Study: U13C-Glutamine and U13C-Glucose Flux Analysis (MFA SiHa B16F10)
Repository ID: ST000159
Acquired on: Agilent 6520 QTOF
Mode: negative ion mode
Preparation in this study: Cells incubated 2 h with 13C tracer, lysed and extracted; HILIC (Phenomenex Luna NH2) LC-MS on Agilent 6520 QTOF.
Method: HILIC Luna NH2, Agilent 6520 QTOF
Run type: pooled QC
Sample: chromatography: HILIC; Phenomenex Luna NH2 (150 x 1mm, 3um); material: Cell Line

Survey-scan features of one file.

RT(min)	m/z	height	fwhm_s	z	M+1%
32.15	306.075	1.2e3	30	-	-
32.17	1041.040	1.2e3	144	-	-
32.18	439.876	2.1e3	55	-	-
32.20	210.925	3.2e3	23	-	-
32.20	291.097	1.5e3	14	-	-
32.22	982.997	1.7e3	107	-	-
32.23	872.648	1.5e3	31	-	-
32.25	357.996	1.8e3	152	-	-
32.27	196.909	1.4e3	16	-	-
32.27	443.133	1.1e3	24	-	-
32.28	209.069	1.9e3	146	-	-
32.33	264.008	1.8e3	128	-	-
32.33	261.058	1.3e3	124	-	-
32.33	465.149	1.2e3	9	-	-
32.35	214.914	1.1e3	24	-	-
32.38	311.905	1.5e3	73	-	-
32.40	263.101	1.6e3	15	-	-
32.42	355.998	1.5e3	63	-	-
32.42	272.100	1.3e3	15	-	-
32.45	352.860	1.9e3	13	-	-
32.45	290.062	1.3e3	11	-	-
32.47	406.157	1.7e3	8	-	-
32.50	754.574	1.4e3	133	-	-
32.52	233.047	2.2e3	117	-	-
32.55	211.076	2.8e3	13	-	-
32.57	210.925	3.1e3	10	-	-
32.57	293.893	2.0e3	19	-	-
32.57	272.102	1.4e3	46	-	-
32.57	120.038	1.3e3	25	-	-
32.58	332.270	1.4e3	26	-	-
32.60	260.920	1.7e3	37	-	-
32.60	291.102	1.6e3	7	-	-
32.60	409.242	1.4e3	22	-	-
32.63	255.233	2.3e3	11	-	-
32.63	196.906	1.8e3	41	-	-
32.63	465.157	1.6e3	19	-	-
32.65	196.994	1.4e3	43	-	-
32.67	195.034	1.6e3	36	-	-
32.67	356.000	1.2e3	32	-	-
32.72	116.929	1.1e3	109	-	-
32.77	330.989	1.5e3	9	-	-
32.78	465.150	1.4e3	6	-	-
32.83	465.156	1.6e3	15	-	-
32.83	476.841	1.1e3	24	-	-
32.85	538.947	1.2e3	32	-	-
32.87	249.031	2.7e3	17	-	-
32.87	398.863	1.8e3	25	-	-
32.90	214.913	1.3e3	43	-	-
32.93	297.029	1.8e3	122	1	24
32.93	443.131	1.3e3	42	-	-
32.97	330.919	1.2e3	8	-	-
33.02	286.102	1.2e3	15	-	-
33.03	311.907	1.2e3	36	-	-
33.05	291.099	1.9e3	31	-	-
33.05	132.937	1.4e3	35	-	-
33.07	290.062	1.4e3	39	-	-
33.08	332.270	1.5e3	77	-	-
33.08	202.054	1.4e3	139	-	-
33.10	465.162	1.5e3	12	-	-
33.12	195.034	1.8e3	49	-	-
33.12	345.013	1.4e3	26	-	-
33.13	261.057	1.5e3	44	-	-
33.15	330.993	1.5e3	67	-	-
33.15	138.936	1.2e3	37	-	-
33.23	345.013	1.3e3	63	-	-
33.25	120.037	1.3e3	31	-	-
33.28	210.926	3.1e3	68	-	-
33.30	259.922	2.0e3	24	-	-
33.33	260.922	1.2e3	10	-	-
33.33	143.108	1.2e3	114	-	-
33.33	212.078	1.2e3	108	-	-
33.37	460.969	1.3e3	30	-	-
33.42	318.149	1.5e3	54	-	-
33.42	443.131	1.2e3	21	-	-
33.43	291.098	1.6e3	41	-	-
33.45	214.914	1.3e3	63	-	-
33.45	260.922	1.3e3	16	-	-
33.53	173.077	1.5e3	11	-	-
33.53	263.106	1.2e3	11	-	-
33.53	349.075	1.2e3	23	-	-
33.55	196.995	1.4e3	120	-	-
33.58	409.244	1.5e3	13	-	-
33.58	270.880	1.3e3	7	-	-
33.62	225.082	1.2e3	11	-	-
33.63	443.131	1.1e3	30	-	-
33.65	210.926	3.0e3	27	-	-
33.70	291.103	1.6e3	14	-	-
33.75	465.156	1.4e3	13	-	-
33.77	334.146	1.3e3	10	-	-
33.77	274.054	1.2e3	42	-	-
33.83	297.028	1.8e3	70	-	-
33.85	272.106	1.3e3	12	-	-
33.85	143.108	1.2e3	14	-	-
33.88	196.993	1.1e3	18	-	-
33.92	173.077	1.3e3	24	-	-
33.95	367.244	1.4e3	91	-	-
33.97	270.883	1.8e3	53	-	-
33.98	414.874	1.3e3	50	-	-
34.03	210.923	2.5e3	10	-	-
34.03	176.896	1.7e3	46	-	-
34.03	330.913	1.4e3	15	-	-
34.03	397.865	1.4e3	32	-	-
34.10	330.917	1.6e3	84	-	-
34.12	261.058	1.5e3	90	-	-
34.12	406.161	1.5e3	33	-	-
34.12	272.101	1.4e3	58	-	-
34.12	443.127	1.2e3	20	-	-
34.13	210.929	2.8e3	12	-	-
34.13	259.921	1.6e3	39	-	-
34.13	397.868	1.5e3	22	-	-
34.13	260.919	1.4e3	89	-	-
34.17	234.921	1.4e3	19	-	-
34.18	345.015	1.4e3	17	-	-
34.30	277.120	1.2e3	30	-	-
34.30	286.101	1.1e3	11	-	-
34.32	270.880	1.4e3	8	-	-
34.42	173.076	1.2e3	9	-	-
34.43	318.149	1.4e3	62	-	-
34.47	234.924	1.3e3	7	-	-
34.47	212.078	1.2e3	34	-	-
34.47	198.956	1.2e3	87	-	-
34.48	272.107	1.2e3	6	-	-
34.50	210.925	2.5e3	27	-	-
34.52	195.035	1.3e3	33	-	-
34.55	290.060	1.4e3	40	-	-
34.57	465.161	1.5e3	13	-	-
34.73	330.991	1.5e3	48	-	-
34.73	818.606	1.4e3	49	-	-
34.73	332.270	1.4e3	44	-	-
34.80	195.036	1.3e3	7	-	-
34.83	249.036	2.4e3	9	-	-
34.83	195.031	1.2e3	20	-	-
